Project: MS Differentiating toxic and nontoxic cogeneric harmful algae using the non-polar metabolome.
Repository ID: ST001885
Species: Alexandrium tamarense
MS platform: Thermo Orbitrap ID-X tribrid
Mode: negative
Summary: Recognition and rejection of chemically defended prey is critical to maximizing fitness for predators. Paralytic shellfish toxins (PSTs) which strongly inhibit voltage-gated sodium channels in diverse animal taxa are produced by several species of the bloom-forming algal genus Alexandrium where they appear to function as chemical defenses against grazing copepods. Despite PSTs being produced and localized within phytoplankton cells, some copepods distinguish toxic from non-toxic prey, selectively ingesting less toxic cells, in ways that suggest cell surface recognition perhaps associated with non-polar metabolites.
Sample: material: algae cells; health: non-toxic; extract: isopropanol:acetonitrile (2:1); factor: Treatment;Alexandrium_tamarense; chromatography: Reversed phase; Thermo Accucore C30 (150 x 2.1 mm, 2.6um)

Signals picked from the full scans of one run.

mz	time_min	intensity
680.511	3.34	5.0e5
853.580	3.34	4.8e5
767.495	3.35	2.1e6
717.471	3.35	7.0e5
843.527	3.35	6.3e5
815.499	3.36	3.2e6
842.579	3.38	4.8e5
787.500	3.39	2.8e7
918.610	3.39	9.6e5
855.488	3.39	8.4e5
441.406	3.40	1.7e7
431.378	3.40	1.9e6
827.786	3.40	7.7e5
1183.909	3.40	6.1e5
837.814	3.41	2.7e6
158.975	3.41	2.2e6
881.548	3.42	1.6e6
555.383	3.42	1.0e6
614.446	3.43	1.9e6
834.595	3.43	1.5e6
1283.702	3.43	1.0e6
818.579	3.44	1.5e6
664.516	3.44	6.5e5
792.527	3.44	4.7e5
813.516	3.45	1.2e6
865.514	3.46	2.5e6
893.542	3.46	9.6e5
628.461	3.46	6.4e5
835.569	3.47	5.8e5
765.483	3.48	2.9e8
1531.974	3.48	7.3e6
768.481	3.48	4.9e6
769.484	3.48	1.3e6
833.471	3.51	1.0e6
813.481	3.51	7.5e5
833.554	3.52	6.2e5
646.490	3.53	1.8e6
792.502	3.53	1.0e6
819.527	3.53	9.5e5
874.605	3.53	6.0e5
811.464	3.54	6.0e5
975.533	3.54	5.6e5
830.579	3.55	1.5e6
1625.101	3.55	1.2e6
904.615	3.57	4.8e7
1121.649	3.57	1.4e6
1764.234	3.57	6.9e5
869.543	3.57	6.3e5
774.574	3.59	9.6e6
791.499	3.59	2.3e6
951.235	3.59	5.0e5
818.579	3.61	1.0e6
654.477	3.61	5.1e5
769.511	3.63	1.5e7
881.519	3.64	9.1e6
796.558	3.65	1.5e7
837.498	3.65	1.2e6
864.546	3.65	6.9e5
984.506	3.65	6.1e5
865.580	3.66	7.6e6
491.342	3.67	7.7e6
849.585	3.67	1.1e6
537.348	3.67	9.1e5
793.559	3.67	8.7e5
602.446	3.67	7.6e5
917.546	3.67	6.8e5
492.341	3.67	5.9e5
983.503	3.68	9.3e5
794.579	3.69	2.0e6
931.523	3.69	5.1e5
747.465	3.70	1.6e6
847.569	3.70	1.2e6
158.975	3.70	1.0e6
703.458	3.70	8.3e5
628.461	3.70	6.6e5
817.436	3.71	6.7e5
817.514	3.71	5.5e5
1171.664	3.73	6.2e6
642.477	3.73	7.7e5
1239.652	3.73	5.1e5
793.511	3.74	1.3e6
819.574	3.74	9.4e5
744.491	3.75	5.7e5
819.527	3.76	3.0e6
887.514	3.76	4.9e5
680.511	3.77	7.2e5
959.595	3.78	1.6e6
1097.649	3.79	1.9e6
912.582	3.79	7.5e5
1644.193	3.84	7.2e6
668.493	3.84	1.8e6
834.567	3.84	6.8e5
719.495	3.84	5.3e5
844.595	3.85	1.4e8
879.595	3.86	1.4e6
744.563	3.88	9.7e5
719.487	3.88	4.6e5
745.503	3.89	2.2e6
1607.172	3.89	6.0e5
807.574	3.90	1.0e7
870.610	3.90	5.7e5
1543.085	3.91	5.0e5
743.487	3.93	2.2e7
772.558	3.93	6.3e5
795.527	3.94	7.6e5
632.489	3.94	7.4e5
616.461	3.95	1.9e6
1560.027	3.95	1.4e6
915.457	3.95	5.4e5
929.525	3.95	4.7e5
815.532	3.96	6.3e7
1632.072	3.96	2.2e6
851.508	3.96	6.5e5
1009.611	3.97	2.6e6
883.519	3.97	1.0e6
642.477	3.98	1.3e6
1239.972	3.98	6.1e5
967.508	3.98	5.4e5
796.559	3.99	2.5e6
469.438	4.00	1.7e7
893.877	4.00	3.0e6
821.542	4.00	4.9e5
985.519	4.01	4.6e6
841.547	4.01	1.6e6
501.396	4.01	9.0e5
459.409	4.01	8.9e5
583.414	4.02	8.8e5
630.477	4.02	8.6e5
846.610	4.03	2.7e6
771.526	4.04	3.5e6
821.590	4.05	2.5e7
656.493	4.06	1.6e7
935.595	4.06	4.7e6
889.577	4.06	7.3e5
798.574	4.06	6.0e5
793.514	4.11	1.7e7
955.508	4.11	1.5e6
741.516	4.11	1.1e6
682.508	4.12	1.1e7
158.975	4.12	1.5e6
825.555	4.12	6.0e5
971.503	4.12	5.7e5
819.530	4.16	1.4e6
822.537	4.17	1.3e7
646.505	4.17	7.3e5
890.525	4.17	5.8e5
788.524	4.19	1.8e6
932.647	4.19	1.4e6
469.438	4.20	8.6e5
802.605	4.21	1.2e6
810.574	4.22	4.5e6
745.503	4.22	2.1e6
878.561	4.22	6.0e5
620.489	4.24	8.2e5
917.544	4.26	5.2e5
865.530	4.27	2.2e6
787.514	4.27	7.7e5
707.489	4.27	6.2e5
797.542	4.28	2.1e7
751.496	4.28	2.7e6
750.500	4.28	6.6e5
911.520	4.29	4.9e5
854.564	4.30	1.0e6
688.492	4.31	8.3e5
997.647	4.31	5.5e5
670.508	4.33	2.0e7
714.508	4.33	1.7e6
738.496	4.34	7.5e5
646.505	4.36	4.9e5
871.482	4.37	9.5e5
800.516	4.38	1.3e6
747.476	4.38	8.6e5
801.512	4.39	5.3e6
757.505	4.39	3.9e6
696.524	4.40	7.8e6
651.465	4.41	3.2e6
553.494	4.41	6.0e5
702.492	4.42	5.1e6
650.468	4.42	8.6e5
660.501	4.42	5.5e5
634.505	4.43	4.8e7
588.499	4.43	4.6e6
1224.013	4.43	7.5e5
158.975	4.43	7.2e5
748.482	4.43	4.5e6
847.558	4.45	4.4e6
985.519	4.46	5.3e5
747.518	4.47	1.8e6
798.537	4.47	6.6e5
1363.041	4.48	4.5e6
873.459	4.48	3.3e6
1548.076	4.48	5.0e5
773.534	4.49	3.3e7
624.476	4.49	2.6e7
651.495	4.49	3.7e6
841.521	4.49	1.2e6
873.574	4.51	5.3e5
589.503	4.52	1.3e6
158.975	4.52	1.2e6
647.444	4.52	6.3e5
963.586	4.52	4.6e5
702.492	4.53	2.9e6
1027.566	4.53	5.0e5
679.433	4.53	4.7e5
657.473	4.54	1.2e6
872.626	4.55	9.7e6
772.595	4.55	3.1e6
875.553	4.55	1.5e6
747.526	4.55	1.1e6
940.613	4.55	7.0e5
700.484	4.55	6.9e5
701.480	4.56	2.9e6
675.465	4.56	5.4e5
1099.273	4.56	5.0e5
773.542	4.60	1.4e7
841.530	4.61	1.7e6
622.505	4.61	1.1e6
763.513	4.61	6.9e5
1110.645	4.63	1.5e6
824.553	4.65	6.0e5
1052.639	4.70	5.3e6
648.520	4.71	5.9e7
762.498	4.71	7.6e6
716.508	4.71	6.8e6
602.515	4.71	5.4e6
1252.044	4.71	2.1e6
665.511	4.71	1.7e6
1214.025	4.71	6.0e5
638.492	4.72	6.7e6
674.517	4.72	5.0e5
951.513	4.72	4.7e5
601.449	4.73	1.7e6
761.534	4.76	8.6e5
1008.613	4.76	6.6e5
497.470	4.78	1.9e7
949.940	4.78	3.7e6
611.446	4.78	1.3e6
487.441	4.78	1.1e6
799.558	4.79	3.2e6
565.456	4.79	5.0e5
787.549	4.79	5.4e6
677.480	4.79	9.8e5
1010.694	4.79	6.5e5
753.512	4.79	5.1e5
830.592	4.81	5.3e5
636.521	4.81	4.8e5
523.486	4.83	1.9e6
791.652	4.84	4.8e5
835.594	4.88	5.7e5
1013.550	4.93	4.8e5
158.975	4.94	3.6e6
624.520	4.94	1.1e6
810.276	4.94	5.9e5
614.492	4.94	4.6e5
776.545	4.95	1.6e6
159.975	4.95	5.1e5
653.480	4.96	1.1e6
802.560	4.98	1.6e7
870.548	4.98	1.0e6
787.550	5.00	8.9e5
523.486	5.00	4.8e5
649.454	5.12	8.0e5
703.599	5.13	6.7e5
1012.710	5.17	3.7e6
785.566	5.21	6.8e5
1227.670	5.21	6.2e5
717.579	5.22	9.1e6
584.525	5.22	9.1e5
649.513	5.22	6.1e5
581.526	5.24	4.7e6
679.496	5.24	4.3e6
950.673	5.25	5.6e6
678.500	5.25	1.2e6
775.550	5.25	8.5e5
1066.655	5.25	5.8e5
1253.974	5.25	5.6e5
668.547	5.26	4.7e5
1544.021	5.27	8.6e5
747.484	5.27	7.2e5
790.561	5.29	6.7e5
1838.068	5.29	5.0e5
1862.061	5.30	1.1e7
1021.517	5.30	4.0e6
943.501	5.30	1.4e6
970.518	5.30	5.9e5
953.528	5.32	1.3e8
956.530	5.32	9.0e6
1067.507	5.33	3.9e6
816.576	5.34	1.0e7
1725.109	5.34	1.2e6
608.526	5.37	1.5e6
1594.037	5.38	9.6e5
797.500	5.39	6.3e5
729.512	5.40	2.0e6
1878.055	5.40	1.9e6
983.539	5.40	1.6e6
1610.031	5.41	1.4e6
968.540	5.41	1.1e6
799.483	5.41	5.8e5
969.523	5.41	6.8e7
1037.512	5.41	2.4e6
158.975	5.41	1.5e6
972.525	5.42	5.0e6
1894.050	5.42	4.7e6
959.496	5.42	1.6e6
1083.502	5.42	1.4e6
991.505	5.42	5.5e5
801.574	5.45	2.5e6
1893.073	5.45	5.1e5
1291.884	5.46	2.1e6
913.534	5.46	5.9e5
967.545	5.47	2.4e6
984.542	5.47	1.1e6
951.514	5.50	1.6e6
717.615	5.50	7.7e5
755.528	5.50	6.3e5
816.576	5.57	1.1e6
731.594	5.58	5.1e5
697.468	5.59	7.3e5
629.480	5.60	1.9e6
953.529	5.60	5.3e5
952.688	5.66	2.5e7
1860.379	5.66	4.9e5
1020.676	5.66	1.4e6
655.496	5.68	8.3e5
525.501	5.69	6.4e6
593.487	5.70	5.6e5
551.517	5.71	9.4e5
639.477	5.71	5.7e5
777.600	5.72	8.6e5
893.508	5.73	3.1e6
848.348	5.75	7.0e5
961.496	5.75	5.4e5
1051.527	5.76	5.7e6
1832.051	5.76	7.7e5
1922.081	5.77	5.7e6
1097.518	5.77	4.7e6
983.539	5.78	7.1e7
973.512	5.78	7.0e5
610.541	5.82	5.3e6
724.519	5.82	1.8e6
678.529	5.83	1.1e6
804.576	5.84	5.5e5
600.512	5.84	4.8e5
749.499	5.85	5.1e5
967.509	5.87	1.1e6
921.503	5.88	6.5e5
681.512	5.89	1.1e6
1018.530	5.90	2.4e6
158.975	5.90	3.7e6
838.307	5.91	1.3e6
1346.750	5.94	6.8e5
909.502	5.95	5.0e6
997.555	5.95	6.1e5
995.576	6.04	2.4e6
1063.563	6.04	4.9e5
1147.713	6.09	5.3e5
680.544	6.13	8.6e6
602.528	6.13	1.9e6
629.547	6.13	6.3e5
1180.117	6.13	5.2e5
612.557	6.14	3.1e7
726.535	6.14	7.1e6
1579.132	6.15	2.0e6
1082.561	6.16	5.5e5
609.557	6.17	1.5e6
1080.562	6.18	4.2e6
1011.570	6.20	1.3e8
1978.144	6.20	9.5e6
1396.766	6.20	5.8e5
1001.543	6.21	6.3e5
1079.559	6.22	5.8e6
1125.549	6.22	3.9e6
1081.565	6.22	1.7e6
1128.552	6.23	5.6e5
881.508	6.26	1.6e6
1954.063	6.27	5.6e5
928.689	6.28	1.4e6
987.490	6.32	4.3e7
1003.485	6.32	5.7e6
1101.468	6.32	3.3e6
1929.982	6.32	2.1e6
992.488	6.32	7.9e5
1945.977	6.32	4.9e5
1071.473	6.32	4.7e5
1055.478	6.33	4.0e6
977.462	6.33	5.7e5
158.975	6.37	6.6e5
1954.064	6.38	4.8e5
1031.439	6.39	6.5e5
1147.747	6.39	1.0e6
1011.570	6.41	6.9e7
1079.559	6.41	5.4e6
1125.549	6.41	3.8e6
1001.543	6.41	7.7e5
1033.438	6.41	6.9e5
1978.143	6.42	3.4e6
1073.698	6.43	8.5e5
158.975	6.44	9.0e5
725.499	6.45	1.3e6
